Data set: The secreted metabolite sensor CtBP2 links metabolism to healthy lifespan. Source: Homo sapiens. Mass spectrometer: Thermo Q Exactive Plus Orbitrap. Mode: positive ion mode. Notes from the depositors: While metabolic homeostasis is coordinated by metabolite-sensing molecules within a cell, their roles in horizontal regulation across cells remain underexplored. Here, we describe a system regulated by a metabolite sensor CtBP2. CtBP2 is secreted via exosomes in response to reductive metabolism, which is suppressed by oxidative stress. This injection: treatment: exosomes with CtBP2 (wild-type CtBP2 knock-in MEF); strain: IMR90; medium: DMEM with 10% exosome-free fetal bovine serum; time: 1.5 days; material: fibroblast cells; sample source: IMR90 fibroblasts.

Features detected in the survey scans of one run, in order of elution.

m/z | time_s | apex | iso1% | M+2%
399.779 | 659 | 3.4e4 | 48 | -
132.958 | 660 | 3.5e4 | - | -
460.677 | 661 | 1.0e5 | 36 | -
141.091 | 662 | 1.4e4 | 11 | -
314.582 | 662 | 1.6e4 | - | -
113.060 | 663 | 1.2e4 | - | -
467.684 | 664 | 2.2e4 | 33 | -
192.086 | 664 | 2.2e4 | 9 | -
252.107 | 665 | 4.3e4 | 12 | -
148.042 | 665 | 2.0e4 | - | -
132.958 | 666 | 2.7e4 | - | -
220.081 | 666 | 1.5e4 | - | -
247.128 | 667 | 1.2e4 | - | -
113.060 | 667 | 1.3e4 | - | -
481.700 | 668 | 4.7e4 | 40 | -
157.086 | 668 | 1.5e4 | - | -
452.133 | 668 | 1.1e4 | 20 | -
475.682 | 668 | 2.5e4 | 37 | -
322.100 | 669 | 1.2e4 | - | -
482.689 | 670 | 2.0e4 | 50 | -
321.598 | 671 | 3.7e4 | 7 | -
268.102 | 671 | 1.4e4 | 14 | -
141.091 | 671 | 1.4e4 | - | -
488.708 | 672 | 2.7e4 | 53 | -
422.122 | 672 | 1.2e4 | 19 | -
118.086 | 673 | 1.2e5 | - | -
659.984 | 673 | 1.0e5 | 12 | 7
137.029 | 673 | 7.8e4 | 9 | 11
90.055 | 673 | 3.4e4 | - | -
116.070 | 673 | 3.2e4 | - | -
147.076 | 673 | 2.7e4 | - | -
119.019 | 673 | 2.5e4 | - | -
151.045 | 673 | 2.5e4 | - | -
76.039 | 673 | 2.3e4 | - | -
123.014 | 673 | 1.8e4 | - | -
165.024 | 673 | 1.4e4 | - | -
193.049 | 673 | 1.4e4 | - | -
151.009 | 673 | 1.4e4 | - | -
106.050 | 673 | 1.2e4 | - | -
182.081 | 673 | 1.2e4 | - | -
147.113 | 673 | 1.2e4 | - | -
385.090 | 673 | 1.6e4 | 14 | -
496.195 | 673 | 1.3e4 | 39 | -
141.091 | 675 | 1.2e4 | - | -
478.185 | 675 | 1.6e4 | 20 | -
533.705 | 676 | 7.6e4 | 45 | -
496.687 | 676 | 3.0e4 | 43 | -
540.713 | 676 | 2.3e4 | 46 | -
400.144 | 677 | 9.9e4 | 16 | 2
152.969 | 678 | 1.3e4 | - | -
118.086 | 679 | 1.2e5 | - | -
141.091 | 679 | 1.6e4 | 11 | -
554.729 | 680 | 2.4e4 | 57 | -
548.711 | 680 | 2.2e4 | 46 | -
278.159 | 681 | 1.3e4 | 15 | -
164.984 | 682 | 7.0e4 | - | -
132.958 | 682 | 3.8e4 | - | -
182.995 | 682 | 2.5e4 | - | -
184.995 | 682 | 2.1e4 | - | -
555.718 | 682 | 1.8e4 | 52 | -
205.987 | 682 | 1.3e4 | - | -
178.963 | 682 | 1.2e4 | - | -
562.216 | 683 | 2.0e4 | - | -
561.737 | 684 | 3.0e4 | 50 | -
141.091 | 684 | 1.4e4 | - | -
238.038 | 685 | 5.7e4 | - | -
541.703 | 685 | 1.5e4 | 54 | -
132.075 | 686 | 1.5e4 | - | -
489.679 | 687 | 3.2e4 | 40 | -
264.144 | 687 | 1.2e4 | - | -
169.086 | 687 | 1.2e4 | - | -
569.716 | 688 | 3.2e4 | 54 | -
118.086 | 688 | 1.2e5 | - | -
141.091 | 689 | 1.5e4 | - | -
136.953 | 690 | 2.1e4 | - | -
118.086 | 691 | 1.2e5 | - | -
132.958 | 691 | 3.4e4 | - | -
562.726 | 691 | 1.4e4 | 55 | -
118.086 | 693 | 1.2e5 | - | -
328.138 | 693 | 3.7e4 | 16 | -
344.133 | 693 | 2.2e4 | 18 | -
141.091 | 693 | 1.3e4 | - | -
569.734 | 694 | 1.4e4 | 70 | -
164.037 | 695 | 1.4e4 | - | -
118.086 | 696 | 1.2e5 | - | -
659.984 | 697 | 5.6e4 | 12 | 8
166.986 | 697 | 1.3e4 | - | -
562.708 | 699 | 2.0e4 | 56 | -
622.729 | 699 | 1.4e4 | 55 | -
99.044 | 700 | 1.3e4 | - | -
469.105 | 701 | 1.8e4 | - | -
152.969 | 701 | 1.7e4 | - | -
118.086 | 702 | 1.2e5 | - | -
642.763 | 703 | 1.2e4 | 68 | -
293.134 | 704 | 2.2e4 | 18 | -
69.113 | 705 | 4.7e4 | - | -
113.060 | 705 | 1.4e4 | - | -
141.091 | 705 | 1.3e4 | - | -
644.010 | 707 | 1.4e4 | - | -
164.984 | 708 | 5.2e4 | - | -
295.128 | 709 | 1.4e4 | 16 | -
132.958 | 710 | 2.2e4 | - | -
141.091 | 710 | 1.2e4 | - | -
532.187 | 712 | 1.4e5 | 22 | 5
499.116 | 712 | 1.5e4 | - | -
191.972 | 713 | 2.3e4 | - | -
162.969 | 713 | 2.3e4 | - | -
164.948 | 713 | 2.2e4 | - | -
122.974 | 713 | 2.0e4 | - | -
104.963 | 713 | 1.5e4 | - | -
118.942 | 713 | 1.1e4 | - | -
294.118 | 713 | 3.7e4 | 11 | -
381.100 | 714 | 6.0e4 | 32 | -
141.091 | 715 | 1.2e4 | - | -
113.060 | 715 | 1.2e4 | - | -
293.134 | 718 | 4.4e4 | - | -
141.091 | 718 | 1.3e4 | - | -
192.050 | 719 | 1.9e4 | - | -
282.118 | 719 | 6.5e4 | 12 | 3
69.113 | 720 | 5.0e4 | - | -
113.060 | 721 | 1.2e4 | - | -
132.958 | 722 | 1.8e4 | - | -
205.143 | 723 | 2.3e4 | - | -
277.103 | 723 | 2.4e4 | - | -
169.086 | 724 | 1.1e4 | - | -
137.029 | 725 | 3.2e4 | - | -
141.091 | 725 | 1.4e4 | - | -
132.958 | 726 | 1.9e4 | - | -
113.060 | 726 | 1.3e4 | - | -
294.118 | 728 | 6.7e4 | 13 | -
432.166 | 728 | 2.0e4 | 38 | -
200.037 | 728 | 1.7e4 | 13 | -
196.052 | 729 | 2.5e4 | 7 | -
194.054 | 729 | 1.3e4 | - | -
141.091 | 730 | 1.3e4 | - | -
74.096 | 730 | 5.6e4 | - | -
195.045 | 730 | 1.4e4 | - | -
148.042 | 731 | 7.2e4 | 8 | 4
409.070 | 731 | 3.3e4 | 15 | 8
132.958 | 731 | 3.0e4 | - | -
195.047 | 731 | 2.8e4 | - | -
425.044 | 731 | 1.8e4 | 9 | -
232.004 | 731 | 1.7e4 | - | -
216.030 | 731 | 1.3e4 | - | -
118.086 | 731 | 1.3e5 | - | -
442.155 | 732 | 1.3e4 | 21 | -
132.958 | 733 | 7.4e4 | 2 | 7
162.969 | 733 | 2.2e4 | - | -
104.963 | 733 | 2.2e4 | - | -
152.969 | 733 | 2.2e4 | - | -
181.987 | 734 | 5.2e4 | - | -
163.977 | 734 | 1.2e4 | - | -
168.979 | 736 | 8.6e4 | - | -
132.958 | 736 | 4.7e4 | - | -
164.984 | 736 | 4.5e4 | 4 | 11
136.953 | 736 | 3.9e4 | - | -
170.979 | 736 | 2.9e4 | - | -
180.979 | 736 | 2.4e4 | - | -
191.972 | 736 | 2.2e4 | - | -
164.948 | 736 | 2.1e4 | - | -
182.995 | 736 | 2.1e4 | - | -
196.974 | 736 | 1.8e4 | - | -
182.958 | 736 | 1.6e4 | - | -
90.948 | 736 | 1.6e4 | - | -
118.942 | 736 | 1.2e4 | - | -
118.086 | 739 | 1.2e5 | - | -
206.048 | 739 | 1.3e4 | - | -
113.060 | 740 | 1.3e4 | - | -
141.091 | 740 | 1.4e4 | 5 | -
132.958 | 741 | 5.4e4 | - | -
122.974 | 741 | 2.4e4 | - | -
148.973 | 741 | 1.8e4 | - | -
106.964 | 741 | 1.3e4 | - | -
166.986 | 741 | 1.2e4 | - | -
205.987 | 741 | 1.2e4 | - | -
118.086 | 742 | 1.3e5 | - | -
532.154 | 743 | 4.5e4 | 41 | -
355.105 | 743 | 1.2e4 | - | -
516.186 | 744 | 3.1e4 | 45 | -
305.080 | 744 | 1.6e4 | - | -
513.708 | 744 | 1.2e5 | 43 | -
424.168 | 744 | 3.0e4 | 47 | -
482.197 | 744 | 2.7e4 | 22 | -
528.192 | 744 | 2.4e4 | 20 | 5
246.152 | 746 | 1.9e4 | 15 | -
141.091 | 748 | 1.3e4 | - | -
276.126 | 750 | 1.1e4 | 15 | -
118.086 | 751 | 1.2e5 | - | -
118.086 | 754 | 1.2e5 | - | -
132.958 | 754 | 3.3e4 | - | -
272.131 | 755 | 2.0e4 | 16 | -
132.958 | 756 | 3.3e4 | - | -
152.969 | 756 | 1.4e4 | - | -
118.086 | 758 | 1.2e5 | - | -
113.060 | 758 | 1.3e4 | - | -
290.141 | 759 | 3.9e4 | 15 | 5
659.984 | 761 | 7.6e4 | 13 | 7
148.060 | 761 | 5.2e4 | - | -
73.065 | 761 | 5.0e4 | - | -
151.045 | 761 | 3.8e4 | - | -
